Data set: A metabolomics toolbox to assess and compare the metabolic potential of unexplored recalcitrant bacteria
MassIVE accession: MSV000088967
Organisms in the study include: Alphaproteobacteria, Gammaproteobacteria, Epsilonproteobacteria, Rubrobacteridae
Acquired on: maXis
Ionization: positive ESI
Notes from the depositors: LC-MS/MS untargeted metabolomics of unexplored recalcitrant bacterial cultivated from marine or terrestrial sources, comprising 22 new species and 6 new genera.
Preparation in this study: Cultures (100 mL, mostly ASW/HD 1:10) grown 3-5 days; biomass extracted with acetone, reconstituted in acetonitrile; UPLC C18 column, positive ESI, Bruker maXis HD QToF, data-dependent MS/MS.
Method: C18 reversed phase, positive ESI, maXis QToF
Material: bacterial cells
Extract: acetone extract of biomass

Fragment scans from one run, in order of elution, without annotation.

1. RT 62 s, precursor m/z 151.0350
66.0186,0.432 67.0194,0.066 68.0162,0.068 68.9817,0.756 69.9830,0.096 70.9795,0.101 82.0136,0.199 84.0108,0.047 86.9925,0.137 96.9881,0.126 110.0086,1.000 111.0098,0.187 112.0064,0.154 114.9878,0.056 128.0194,0.269

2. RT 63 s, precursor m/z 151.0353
66.0186,0.394 67.0197,0.064 68.0161,0.071 68.9818,0.763 69.9828,0.124 70.9795,0.102 82.0135,0.205 86.9925,0.155 96.9882,0.133 110.0087,1.000 111.0101,0.184 112.0063,0.152 114.9876,0.064 128.0193,0.265 129.0208,0.044

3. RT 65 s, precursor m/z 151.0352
66.0187,0.444 67.0200,0.066 68.0163,0.063 68.9819,0.744 69.9829,0.119 70.9795,0.107 82.0138,0.226 83.0150,0.047 86.9925,0.173 96.9886,0.149 110.0090,1.000 111.0102,0.198 112.0067,0.150 114.9883,0.070 128.0197,0.298 129.0204,0.043

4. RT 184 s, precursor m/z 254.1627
119.0353,0.140 136.0617,1.000 137.0645,0.116 194.1291,0.052 195.1130,0.086 254.1624,0.054

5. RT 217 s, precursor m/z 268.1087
110.0349,0.091 117.0550,0.047 131.0025,0.067 135.0305,0.260 152.0571,1.000 153.0594,0.082 177.0072,0.109

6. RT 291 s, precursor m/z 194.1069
59.0495,0.067 79.0207,0.141 87.0273,0.057 96.0336,0.050 96.9958,0.177 107.0437,0.048 115.0069,0.149 116.0488,0.061 118.0542,0.172 125.0537,0.068 127.0598,0.563 136.0651,1.000 145.0701,0.572 154.0761,0.076 155.0386,0.091 173.0488,0.094

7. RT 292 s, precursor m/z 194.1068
56.9645,0.042 78.0225,0.047 79.0213,0.056 96.0333,0.047 96.9959,0.118 115.0066,0.104 116.0495,0.061 118.0539,0.164 127.0594,0.352 136.0647,1.000 145.0701,0.583 154.0753,0.050 155.0379,0.118 173.0488,0.064

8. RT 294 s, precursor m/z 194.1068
59.0491,0.046 79.0210,0.065 96.9962,0.173 115.0067,0.109 116.0487,0.078 118.0540,0.199 125.0538,0.046 127.0594,0.419 136.0648,1.000 145.0701,0.594 154.0756,0.059 155.0383,0.103 173.0490,0.066

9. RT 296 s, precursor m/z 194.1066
96.9961,0.133 115.0071,0.082 116.0492,0.068 118.0541,0.158 125.0543,0.047 127.0596,0.356 136.0650,1.000 137.0278,0.043 145.0700,0.532 154.0748,0.042 155.0383,0.107 173.0486,0.069

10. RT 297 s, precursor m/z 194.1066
59.0490,0.047 96.9960,0.134 115.0069,0.078 116.0492,0.062 118.0542,0.215 125.0548,0.041 127.0595,0.460 136.0648,1.000 145.0702,0.587 154.0754,0.063 155.0379,0.094 173.0486,0.076

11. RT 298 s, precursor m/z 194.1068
79.0208,0.041 96.9960,0.126 107.0437,0.044 115.0066,0.106 116.0489,0.059 118.0540,0.208 127.0593,0.460 136.0646,1.000 145.0699,0.573 154.0755,0.049 155.0383,0.112 173.0484,0.072

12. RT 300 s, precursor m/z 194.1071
59.0492,0.050 79.0212,0.059 96.9961,0.125 115.0067,0.095 116.0490,0.066 118.0542,0.237 125.0546,0.043 127.0595,0.493 136.0647,1.000 145.0701,0.646 154.0754,0.065 155.0383,0.098 173.0485,0.071

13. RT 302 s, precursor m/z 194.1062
59.0489,0.046 79.0212,0.057 96.9961,0.139 115.0067,0.097 116.0488,0.086 118.0541,0.226 127.0595,0.417 136.0647,1.000 145.0700,0.575 154.0752,0.061 155.0380,0.100 173.0488,0.062

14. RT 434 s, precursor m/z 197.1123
110.0715,0.063 123.0427,0.061 138.0666,0.603 139.0710,0.076 195.0884,1.000 197.1162,0.073

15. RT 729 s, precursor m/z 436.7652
199.1340,1.000

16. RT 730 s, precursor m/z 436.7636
199.1333,1.000

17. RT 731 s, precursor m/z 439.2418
89.0601,0.044 133.0865,0.064 199.1333,0.222 439.2407,1.000

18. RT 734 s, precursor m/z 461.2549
109.1017,0.042 199.1337,0.186 461.2544,1.000

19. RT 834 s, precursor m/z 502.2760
89.0599,0.071 133.0859,0.086 199.1333,0.201 215.1281,0.099 502.2749,1.000

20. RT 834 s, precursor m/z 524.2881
89.0599,0.130 124.0811,0.044 133.0858,0.092 199.1330,0.102 215.1281,0.067 524.2877,1.000

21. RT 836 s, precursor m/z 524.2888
89.0599,0.097 133.0860,0.060 177.1115,0.045 199.1319,0.158 215.1277,0.065 524.2877,1.000

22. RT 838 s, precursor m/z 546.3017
73.0285,0.098 89.0595,0.143 124.0814,0.055 133.0863,0.110 177.1121,0.054 199.1333,0.157 215.1278,0.070 546.3016,1.000

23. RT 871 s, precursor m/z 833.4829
89.0597,0.042 133.0860,0.049 833.4859,1.000

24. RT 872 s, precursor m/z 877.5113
877.5119,1.000

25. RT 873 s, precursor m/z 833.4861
89.0599,0.033 833.4866,1.000

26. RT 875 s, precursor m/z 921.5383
921.5392,1.000

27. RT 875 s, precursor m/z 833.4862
89.0594,0.037 133.0865,0.032 833.4861,1.000

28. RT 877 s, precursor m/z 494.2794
89.0592,0.074 109.1011,0.068 133.0859,0.111 199.1338,0.352 200.1371,0.068 494.2782,1.000

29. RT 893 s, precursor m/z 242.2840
115.0545,0.059 171.0438,0.112 242.2843,1.000

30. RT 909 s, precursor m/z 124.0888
83.0623,0.049 122.1008,0.122 124.0909,1.000

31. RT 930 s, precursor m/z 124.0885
83.0603,0.052 122.0962,0.246 124.0870,1.000

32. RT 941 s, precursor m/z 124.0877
122.0970,0.144 124.0868,1.000

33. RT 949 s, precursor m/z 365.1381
115.0373,0.048 243.1002,0.110 365.1371,1.000

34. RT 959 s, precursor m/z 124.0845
122.0961,0.164 124.0872,1.000

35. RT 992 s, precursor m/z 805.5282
146.9817,0.040 625.5198,0.038 749.5089,0.058 805.5279,1.000

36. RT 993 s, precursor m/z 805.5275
86.0970,0.034 146.9822,0.036 625.5135,0.047 749.5105,0.072 805.5290,1.000

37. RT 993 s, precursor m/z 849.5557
849.5540,1.000

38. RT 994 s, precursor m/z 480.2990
478.2827,0.091 478.7846,0.055 480.2987,1.000

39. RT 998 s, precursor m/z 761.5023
184.0737,0.061 307.2636,0.024 761.5020,1.000

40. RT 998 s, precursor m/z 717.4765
307.2619,0.028 717.4756,1.000

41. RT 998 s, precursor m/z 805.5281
86.0964,0.030 625.5186,0.029 749.5123,0.052 805.5289,1.000

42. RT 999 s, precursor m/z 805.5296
146.9818,0.023 307.2628,0.023 625.5156,0.030 749.5108,0.048 805.5292,1.000

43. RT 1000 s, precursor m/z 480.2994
81.0699,0.034 307.2629,0.045 480.2988,1.000

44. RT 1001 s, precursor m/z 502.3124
307.2624,0.031 359.2453,0.046 502.3115,1.000

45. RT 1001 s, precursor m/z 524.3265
307.2640,0.037 524.3255,1.000

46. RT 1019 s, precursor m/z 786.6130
86.0961,0.130 124.9997,0.123 184.0733,1.000 185.0765,0.045

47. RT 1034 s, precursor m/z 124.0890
83.0601,0.048 122.0970,0.141 124.0872,1.000

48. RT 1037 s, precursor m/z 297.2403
72.0808,0.107 74.0962,0.435 297.2404,1.000

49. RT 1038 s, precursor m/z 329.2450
327.3821,0.105 329.2455,1.000

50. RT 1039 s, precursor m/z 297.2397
74.0960,0.235 297.2397,1.000

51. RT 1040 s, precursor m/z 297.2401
74.0965,0.198 297.2403,1.000

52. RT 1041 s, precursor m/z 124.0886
83.0602,0.049 122.0971,0.112 124.0874,1.000

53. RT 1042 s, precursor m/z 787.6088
86.0963,0.136 125.0000,0.134 184.0737,1.000 185.0771,0.056

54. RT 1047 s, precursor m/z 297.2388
74.0964,0.186 297.2401,1.000

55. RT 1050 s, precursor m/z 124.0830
83.0598,0.242 122.0966,1.000

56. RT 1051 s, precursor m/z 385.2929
385.1804,0.055 385.2929,1.000

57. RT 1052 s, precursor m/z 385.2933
385.1797,0.054 385.2929,1.000

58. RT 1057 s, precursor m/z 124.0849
83.0601,0.054 122.0966,0.144 124.0869,1.000

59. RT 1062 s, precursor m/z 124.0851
83.0607,0.053 122.0960,0.145 124.0868,1.000

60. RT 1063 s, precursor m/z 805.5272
86.0960,0.052 146.9818,0.052 625.5166,0.098 749.5065,0.131 750.5083,0.027 805.5258,1.000

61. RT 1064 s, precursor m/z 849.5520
849.5532,1.000

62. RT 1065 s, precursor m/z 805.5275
86.0961,0.068 146.9816,0.053 625.5173,0.056 749.5084,0.100 750.5120,0.033 805.5280,1.000

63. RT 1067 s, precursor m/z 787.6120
86.0962,0.147 124.9999,0.129 184.0733,1.000 185.0767,0.073

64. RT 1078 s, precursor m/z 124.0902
83.0604,0.052 122.0961,0.138 124.0867,1.000

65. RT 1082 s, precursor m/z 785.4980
86.0959,0.131 124.9996,0.117 184.0730,1.000 185.0762,0.054 785.4987,0.101

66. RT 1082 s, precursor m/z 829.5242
829.5245,1.000

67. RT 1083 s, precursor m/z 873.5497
808.5737,0.046 873.5499,1.000

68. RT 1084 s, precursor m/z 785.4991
86.0960,0.133 124.9997,0.118 184.0731,1.000 185.0762,0.046 785.5000,0.236

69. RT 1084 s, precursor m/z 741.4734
741.4736,1.000

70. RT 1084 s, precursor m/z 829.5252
829.5252,1.000

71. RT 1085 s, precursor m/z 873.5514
808.5798,0.044 873.5509,1.000

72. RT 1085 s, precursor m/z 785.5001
86.0961,0.135 124.9996,0.109 184.0732,1.000 185.0765,0.051 785.4995,0.231

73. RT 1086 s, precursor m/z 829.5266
829.5255,1.000

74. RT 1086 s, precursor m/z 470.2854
470.2837,1.000
